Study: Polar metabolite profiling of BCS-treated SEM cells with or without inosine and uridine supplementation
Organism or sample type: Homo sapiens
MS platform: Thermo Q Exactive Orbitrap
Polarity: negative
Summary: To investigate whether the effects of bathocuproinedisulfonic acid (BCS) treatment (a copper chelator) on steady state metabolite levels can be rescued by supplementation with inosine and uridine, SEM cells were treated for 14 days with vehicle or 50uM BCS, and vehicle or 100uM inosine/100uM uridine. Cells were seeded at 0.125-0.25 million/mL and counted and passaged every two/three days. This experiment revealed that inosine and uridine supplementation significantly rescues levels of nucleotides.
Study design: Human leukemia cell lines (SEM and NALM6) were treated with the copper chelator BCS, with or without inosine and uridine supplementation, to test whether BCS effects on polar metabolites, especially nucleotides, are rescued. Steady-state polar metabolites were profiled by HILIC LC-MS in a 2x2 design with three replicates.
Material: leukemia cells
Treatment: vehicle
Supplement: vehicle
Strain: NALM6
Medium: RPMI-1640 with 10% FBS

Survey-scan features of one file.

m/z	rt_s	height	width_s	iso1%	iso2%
170.997	985	2.8e4	11	-	-
151.053	985	2.7e4	19	-	-
163.016	985	2.4e4	35	-	-
80.965	986	6.7e5	23	-	-
250.948	986	1.2e5	129	-	-
136.941	986	2.8e4	114	-	-
388.892	986	2.5e4	16	-	-
173.083	986	2.4e4	39	-	-
467.141	986	2.2e4	12	-	-
216.993	986	2.1e4	17	-	-
112.989	988	1.7e5	8	-	-
408.900	988	3.6e4	31	-	-
196.980	988	3.3e4	49	-	-
128.009	988	2.5e4	36	-	-
137.942	988	2.2e4	46	-	-
360.971	988	2.1e4	11	-	-
425.971	989	2.4e5	19	20	-
193.025	989	2.8e4	39	-	-
401.960	990	1.0e6	17	16	10
170.834	990	6.3e4	68	-	-
550.919	990	4.6e4	36	-	-
484.879	990	3.9e4	69	-	-
414.845	990	3.8e4	52	-	-
258.008	990	3.6e4	61	-	-
172.831	990	3.6e4	57	-	-
124.989	990	2.4e4	19	-	-
129.021	991	1.3e6	42	-	-
89.024	991	5.6e5	12	5	-
158.977	991	3.0e5	17	-	-
292.891	991	5.5e4	79	-	-
135.946	991	4.0e4	111	-	-
145.042	991	2.6e4	49	-	-
366.987	991	2.5e4	8	-	-
207.024	991	2.4e4	7	-	-
150.003	991	2.3e4	22	-	-
586.993	991	2.1e4	7	-	-
128.037	992	7.3e5	12	-	-
127.005	992	3.6e5	18	-	-
399.021	992	4.4e4	19	-	-
155.011	992	3.2e4	11	-	-
170.997	992	2.6e4	28	-	-
198.987	992	2.5e4	12	-	-
125.902	994	2.5e4	7	-	-
102.020	995	2.4e4	24	-	-
202.002	995	2.4e4	17	-	-
112.990	996	1.8e5	35	-	-
328.925	996	1.4e5	146	-	-
347.026	996	2.1e4	11	-	-
332.897	996	2.1e4	41	-	-
159.067	997	3.0e4	201	-	-
166.052	997	2.3e4	15	-	-
333.019	999	2.9e4	8	-	-
209.935	999	2.7e4	36	-	-
197.978	999	2.5e4	17	-	-
208.935	1000	1.7e5	75	-	-
310.902	1000	5.5e4	53	-	-
269.212	1000	2.3e4	16	-	-
360.971	1000	2.2e4	6	-	-
269.131	1000	2.2e4	12	-	-
200.003	1001	2.4e4	19	-	-
184.026	1001	2.3e4	30	-	-
101.036	1001	2.2e4	35	-	-
189.041	1002	3.2e4	71	-	-
130.052	1002	2.5e4	49	-	-
169.989	1002	2.4e4	52	-	-
80.965	1003	6.5e5	7	-	-
74.994	1003	6.9e4	127	-	-
176.934	1003	3.2e4	95	-	-
357.010	1003	2.9e4	24	-	-
194.047	1003	2.5e4	50	-	-
242.962	1003	2.3e4	27	-	-
226.182	1003	2.2e4	25	-	-
94.977	1005	3.0e4	41	-	-
286.987	1005	2.3e4	16	-	-
250.145	1005	2.1e4	28	-	-
210.932	1006	8.9e4	51	-	-
168.083	1006	2.7e4	24	-	-
527.957	1006	2.6e4	9	-	-
108.023	1006	2.2e4	15	-	-
314.886	1007	6.9e4	116	-	-
228.000	1007	3.0e4	61	-	-
288.909	1008	4.0e4	75	-	-
217.036	1008	2.2e4	24	-	-
89.024	1009	5.4e5	16	-	-
136.864	1009	5.2e4	47	-	-
235.954	1009	3.5e4	44	-	-
229.987	1009	2.2e4	21	-	-
417.031	1011	3.8e4	18	-	-
142.052	1011	2.1e4	40	-	-
134.867	1012	1.2e5	92	-	-
286.912	1012	1.0e5	40	-	-
313.931	1012	4.2e4	34	-	-
104.036	1012	2.1e4	10	-	-
226.997	1013	4.1e5	74	-	-
281.249	1013	2.6e4	10	-	-
254.016	1014	1.0e5	46	-	-
174.014	1014	2.1e4	16	-	-
207.024	1014	2.1e4	41	-	-
238.892	1017	2.4e4	21	-	-
153.993	1017	2.1e4	26	-	-
396.970	1018	9.0e4	12	-	-
118.024	1018	2.1e4	20	-	-
89.024	1019	4.7e5	7	-	-
170.981	1019	2.4e4	16	-	-
216.993	1019	2.1e4	21	-	-
173.083	1020	2.8e4	37	-	-
333.019	1020	2.7e4	37	-	-
128.037	1023	7.4e5	24	-	-
175.034	1028	3.1e4	21	-	-
124.005	1029	2.4e4	9	-	-
426.860	1030	2.2e4	5	-	-
290.945	1031	2.2e4	21	-	-
100.986	1033	3.0e5	32	-	-
360.888	1036	3.0e4	13	-	-
100.986	1039	4.2e5	9	-	-
80.965	1040	6.4e5	12	-	-
175.034	1040	2.6e4	11	-	-
80.965	1044	6.1e5	6	-	-
122.969	1044	3.4e5	22	-	-
